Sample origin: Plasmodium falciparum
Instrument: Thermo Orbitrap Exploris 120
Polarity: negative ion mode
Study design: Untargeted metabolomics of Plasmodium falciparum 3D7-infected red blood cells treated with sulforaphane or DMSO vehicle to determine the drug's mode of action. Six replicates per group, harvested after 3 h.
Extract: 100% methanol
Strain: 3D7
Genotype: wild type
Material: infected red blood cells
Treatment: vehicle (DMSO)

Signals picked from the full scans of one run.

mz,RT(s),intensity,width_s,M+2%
966.011,777,4.0e5,43,-
633.294,777,2.5e5,35,-
895.701,777,1.8e5,57,-
228.925,777,1.8e5,34,-
547.828,777,1.6e5,36,-
296.908,777,1.4e5,31,-
940.939,777,1.1e5,17,-
303.909,777,9.9e4,8,-
967.430,777,8.0e4,9,-
71.013,777,6.5e4,24,-
754.082,777,5.8e5,52,-
601.806,777,2.5e5,45,-
972.681,777,1.8e5,41,-
993.671,777,1.7e5,17,-
951.188,777,1.4e5,35,-
124.972,777,1.3e5,21,-
676.112,777,1.2e5,14,-
851.404,777,1.2e5,25,-
211.953,777,1.2e5,36,-
269.958,777,1.1e5,33,-
468.855,777,1.0e5,32,-
454.352,777,8.8e4,27,-
936.701,777,8.6e4,5,-
771.251,777,8.5e4,22,-
645.291,777,8.3e4,29,-
383.889,777,8.1e4,18,-
408.883,777,7.9e4,36,-
73.976,777,7.6e4,56,-
909.210,777,7.5e4,14,-
232.925,777,7.2e4,61,-
789.404,778,6.3e5,49,-
944.021,778,3.5e5,47,-
732.426,778,1.8e5,17,-
833.744,778,1.4e5,21,-
872.069,778,1.1e5,5,-
957.369,778,1.1e5,12,-
874.047,778,1.1e5,22,-
246.898,778,9.0e4,15,-
335.398,778,7.4e4,24,-
719.263,779,3.2e5,36,-
813.734,779,2.4e5,47,-
696.778,779,2.3e5,9,-
79.863,779,1.1e5,57,-
983.923,779,1.0e5,13,-
400.885,779,9.6e4,7,-
259.022,779,8.2e4,7,-
908.705,780,6.4e5,53,-
1003.667,780,3.3e5,53,-
772.245,780,2.9e5,49,-
980.010,780,1.1e5,14,-
788.089,780,1.1e5,27,-
928.059,780,1.1e5,15,-
928.718,780,8.2e4,25,-
984.173,781,2.1e5,21,-
795.416,781,1.1e5,32,-
865.726,781,7.0e4,6,-
1015.673,781,6.8e4,47,-
860.717,782,1.3e5,24,-
792.741,782,1.3e5,27,-
940.688,782,1.1e5,27,-
727.780,782,9.1e4,23,-
994.005,782,8.5e4,13,-
141.981,782,8.3e4,41,-
1036.905,782,7.6e4,8,-
131.035,782,7.1e4,9,-
747.089,782,6.5e4,7,-
897.703,783,6.4e5,50,-
950.685,783,4.5e5,54,-
979.342,783,3.4e5,45,-
105.936,783,1.9e5,93,-
825.394,783,1.5e5,41,-
684.108,783,1.3e5,24,-
957.684,783,1.2e5,12,-
917.700,783,1.0e5,11,-
822.752,783,9.8e4,39,-
916.035,783,9.2e4,19,-
899.207,783,6.5e4,15,-
696.772,784,2.3e5,24,-
767.750,784,1.7e5,10,-
984.675,784,1.3e5,36,-
769.771,784,1.2e5,45,-
993.921,784,8.5e4,11,-
119.035,784,8.0e4,16,-
963.382,784,7.9e4,8,-
951.356,784,7.7e4,26,-
213.186,784,7.4e4,43,-
1020.162,785,1.3e5,25,-
697.105,785,1.0e5,10,-
909.709,785,8.4e4,54,-
178.051,785,8.3e4,16,-
838.056,786,5.6e5,48,-
140.981,786,9.9e4,14,-
817.398,787,1.7e5,51,-
704.107,787,1.4e5,6,-
774.749,787,1.2e5,13,-
830.737,787,1.1e5,25,-
867.218,787,7.8e4,7,-
808.755,787,6.9e4,12,-
1001.666,788,1.3e5,37,-
844.076,788,1.3e5,20,-
752.768,788,9.7e4,12,-
257.240,788,6.9e4,130,-
739.759,788,1.7e5,54,-
838.725,788,1.4e5,27,-
400.885,788,8.4e4,7,-
719.095,789,1.5e5,53,-
85.029,789,6.8e4,17,-
743.257,790,6.4e4,8,-
739.428,791,1.3e5,31,-
1037.155,791,1.3e5,12,-
567.830,791,8.4e4,14,-
241.012,792,6.8e4,12,-
931.358,793,1.2e5,43,-
1010.414,793,7.9e4,16,-
1010.665,793,7.2e4,9,-
932.694,793,6.8e4,18,-
994.005,793,6.3e4,11,-
767.413,794,4.8e5,51,-
873.378,794,4.5e5,51,-
795.416,794,1.3e5,6,-
914.198,794,9.0e4,15,-
872.070,794,8.3e4,14,-
929.374,794,8.3e4,12,-
836.750,794,6.9e4,7,-
928.687,794,6.6e4,25,-
860.381,795,1.7e5,28,-
247.057,795,1.1e5,12,-
950.009,795,9.3e4,30,-
928.060,795,8.1e4,20,-
473.311,795,7.3e4,36,-
967.431,795,7.0e4,8,-
887.707,796,7.6e4,10,-
93.034,796,7.5e4,52,-
985.331,797,1.5e5,15,-
661.449,797,1.1e5,21,-
928.019,798,9.3e4,29,-
195.906,798,8.6e4,5,-
91.030,798,8.4e4,32,-
958.683,798,8.0e4,19,-
116.929,799,7.0e5,6,-
879.366,799,1.3e5,27,-
93.020,799,7.0e4,7,-
697.105,799,6.7e4,11,-
963.341,801,9.7e4,41,-
979.671,801,9.5e4,11,-
926.682,801,8.1e4,38,-
816.082,802,8.6e4,19,-
640.379,802,7.0e4,27,-
998.662,803,8.5e4,25,-
698.273,803,7.1e4,6,-
958.681,805,6.6e4,5,-
680.768,806,1.2e5,21,-
1020.654,806,7.3e4,30,-
702.759,807,1.7e5,11,-
125.900,807,1.3e5,44,-
730.752,807,6.4e4,24,-
641.776,808,2.9e5,27,-
667.437,808,8.0e4,23,-
621.796,808,6.4e4,30,-
714.754,809,1.8e5,26,-
389.870,809,6.5e4,20,-
630.784,809,1.5e5,24,-
482.829,809,1.5e5,27,-
767.735,809,1.4e5,20,-
786.733,809,1.2e5,27,-
588.794,810,2.2e5,22,-
988.648,810,1.7e5,24,-
773.402,810,1.3e5,27,-
696.780,810,1.0e5,8,-
93.020,810,7.6e4,9,-
694.757,811,2.6e5,24,-
661.772,811,1.9e5,24,-
736.746,811,9.7e4,14,-
766.073,811,6.5e4,17,-
723.425,811,6.4e4,13,-
555.808,812,2.3e5,25,-
272.883,813,1.8e5,4,-
429.847,813,1.3e5,21,-
449.843,814,2.7e5,18,-
776.720,814,6.8e4,25,-
564.791,815,1.9e5,18,-
290.968,815,9.4e4,13,-
462.849,815,6.4e4,27,-
966.663,816,7.8e4,16,-
542.810,816,7.4e4,27,-
303.903,816,6.5e4,23,-
495.835,817,7.4e4,21,-
548.817,817,7.1e4,15,-
397.859,817,6.6e4,16,-
396.861,818,2.9e5,20,-
670.755,818,1.9e5,22,-
323.883,818,1.4e5,22,-
409.867,818,8.2e4,17,-
515.831,818,7.2e4,23,-
568.813,818,6.8e4,20,-
650.776,819,9.8e4,12,-
577.799,819,9.3e4,16,-
860.701,819,9.1e4,19,-
230.530,819,7.8e4,12,-
597.794,820,8.3e4,11,-
384.876,820,8.1e4,28,-
336.889,820,7.8e4,14,-
659.763,820,7.1e4,19,-
414.844,820,6.5e4,11,-
604.070,821,1.5e5,13,-
471.833,821,1.1e5,13,-
143.915,821,1.0e5,17,-
356.885,821,6.6e4,23,-
385.865,822,1.5e5,11,-
544.812,822,1.2e5,10,-
542.798,822,1.1e5,13,-
332.883,822,8.9e4,10,-
418.851,823,1.4e5,13,-
476.827,823,8.3e4,14,-
438.847,823,7.6e4,13,-
365.869,824,1.0e5,14,-
376.043,824,8.5e4,12,-
447.830,824,6.5e4,13,-
172.958,825,3.7e5,47,-
312.887,825,9.3e4,11,-
394.849,825,7.3e4,11,-
354.061,826,3.7e5,11,-
436.835,826,2.1e5,15,-
330.871,827,1.9e5,16,-
370.863,827,1.8e5,16,-
398.025,827,6.4e4,9,-
531.255,828,8.1e4,34,-
422.087,831,1.0e5,10,-
278.188,831,8.1e4,61,-
406.839,831,6.4e4,13,-
264.899,832,2.5e5,16,-
129.019,832,2.4e5,13,-
154.947,832,6.8e4,32,-
173.009,833,5.3e5,12,-
300.875,833,8.0e4,16,-
224.906,834,2.8e5,18,-
85.029,834,9.6e4,18,-
195.906,835,5.5e5,4,-
272.883,835,2.6e5,4,-
158.934,835,2.0e5,16,-
117.929,835,1.7e5,6,-
192.911,835,1.6e5,6,-
143.916,835,1.3e5,9,-
567.270,835,1.3e5,11,-
647.243,835,1.0e5,7,-
300.866,835,8.6e4,10,-
191.020,836,4.2e5,4,-
260.873,836,2.2e5,9,-
260.883,836,1.1e5,13,-
88.988,837,3.2e5,14,-
238.891,837,1.7e5,9,-
336.868,837,9.3e4,9,-
175.025,838,4.1e5,7,-
216.909,838,3.6e5,8,-
118.942,838,2.7e5,13,-
149.009,838,1.8e5,8,-
238.901,838,1.4e5,14,-
336.859,838,1.0e5,7,-
194.927,838,9.4e4,8,-
216.919,838,8.8e4,14,-
541.325,838,7.7e4,6,-
98.956,838,6.7e4,12,-
174.937,838,6.6e4,8,-
358.850,838,6.4e4,9,-
191.020,839,6.6e5,5,-
277.184,839,5.8e5,61,-
165.019,839,5.6e5,24,-
729.521,839,5.4e5,16,9
291.200,839,4.0e5,55,-
743.537,839,3.4e5,17,9
549.296,839,3.1e5,6,-
115.004,839,2.5e5,26,-
757.552,839,1.6e5,16,-
171.030,839,1.4e5,7,-
138.971,839,1.0e5,5,-
585.351,839,9.8e4,8,-
71.014,839,9.1e4,291,-
173.045,839,9.0e4,20,-
448.230,839,8.0e4,11,-
205.035,839,7.4e4,8,-
111.009,839,7.3e4,17,-
170.997,839,6.5e4,26,-
548.312,840,1.1e5,11,-
147.030,840,8.8e4,14,-
131.035,840,8.1e4,45,-
195.906,841,5.9e5,4,-
117.929,841,3.0e5,5,-
192.911,841,1.5e5,5,-
240.880,841,8.0e4,13,-
795.433,841,7.4e4,14,-
547.317,842,1.1e5,16,-
533.253,842,8.3e4,34,-
174.908,842,7.9e4,9,-
96.970,843,6.6e5,6,-
166.984,843,1.6e5,48,-
280.873,843,6.4e4,16,-
244.906,845,1.5e5,11,-
310.878,845,7.8e4,10,-
740.498,846,3.6e5,76,-
490.306,846,2.2e5,19,-
240.890,846,9.2e4,10,-
166.054,847,3.3e5,47,-
204.913,847,2.0e5,11,-
713.474,847,1.8e5,16,-
326.851,847,1.3e5,8,-
256.864,848,1.1e5,10,-
174.918,848,6.4e4,10,-
260.880,849,2.3e5,10,-
178.934,849,9.2e4,10,-
154.062,849,9.0e4,67,-
382.818,849,9.0e4,6,-
138.941,850,1.3e5,13,-
264.952,850,7.9e4,24,-
342.825,851,1.7e5,9,-
398.792,851,1.2e5,9,-
220.887,852,4.6e5,14,-
312.830,852,6.5e4,8,-
480.737,853,1.2e5,8,-
276.854,853,4.0e5,13,-
360.797,853,1.1e5,12,-
278.852,853,9.3e4,11,-
272.838,854,1.2e5,14,-
358.799,855,3.3e5,13,-
414.766,855,2.0e5,15,-
451.350,855,7.0e4,42,-
410.750,855,6.5e4,17,-
139.975,856,4.8e5,6,-
496.712,856,2.1e5,15,-
416.764,856,7.7e4,12,-
226.164,857,3.4e5,122,-
458.756,857,8.5e4,12,-
498.710,858,9.9e4,15,-
596.669,858,9.3e4,16,-
399.250,861,1.1e5,59,-
634.623,861,9.2e4,14,-
451.308,861,7.2e4,58,-
121.041,862,1.7e5,52,-
75.278,865,1.0e5,42,-
736.643,865,6.6e4,28,-
438.771,866,1.8e5,32,-
625.663,866,9.3e4,19,-
294.826,867,4.3e5,27,-
612.642,867,3.5e5,27,-
568.652,867,1.2e5,27,-
254.872,867,1.0e5,27,-
926.421,867,7.7e4,19,-
430.740,868,5.9e5,29,-
576.684,868,1.3e5,27,-
788.509,868,9.1e4,21,-
675.642,868,9.0e4,20,-
863.532,868,6.7e4,13,-
664.618,868,6.4e4,19,-
714.596,869,1.6e5,25,-
594.663,869,9.0e4,19,-
593.663,869,9.0e4,21,-
525.707,869,8.9e4,17,-
645.640,869,7.9e4,19,-
298.861,869,7.8e4,27,-
1028.376,869,6.7e4,22,-
833.531,869,6.3e4,13,-
338.815,870,2.1e5,32,-
476.727,870,1.8e5,29,-
141.974,870,1.0e5,19,-
119.002,870,9.0e4,20,-
643.641,870,8.6e4,18,-
763.575,870,7.8e4,16,-
516.681,870,7.7e4,27,-
744.597,870,7.6e4,20,-
320.062,870,7.1e4,8,-
813.554,870,6.8e4,20,-
436.774,871,4.9e5,30,-
432.738,871,2.5e5,30,-
574.686,871,2.5e5,27,-
216.916,871,2.2e5,20,-
97.984,871,1.9e5,23,-
676.641,871,1.8e5,26,23
652.596,871,1.6e5,24,-
750.554,871,1.5e5,21,79
224.166,871,1.3e5,50,-
538.728,871,1.3e5,26,-
156.913,871,1.2e5,17,-
852.508,871,1.0e5,23,-
790.508,871,9.7e4,21,-
524.708,871,8.6e4,22,-
928.420,871,7.5e4,17,-
782.553,871,7.0e4,10,-
794.575,871,7.0e4,21,-
378.769,871,6.8e4,26,-
398.818,871,6.7e4,26,-
913.512,871,6.4e4,9,-
512.685,872,6.3e5,28,51
474.730,872,4.2e5,29,-
679.504,872,2.0e5,41,-
814.553,872,1.2e5,19,-
644.641,872,1.1e5,17,-
624.664,872,8.1e4,19,-
210.882,872,7.5e4,29,-
693.619,872,7.4e4,20,-
570.650,872,6.6e4,27,-
376.771,873,4.3e5,29,-
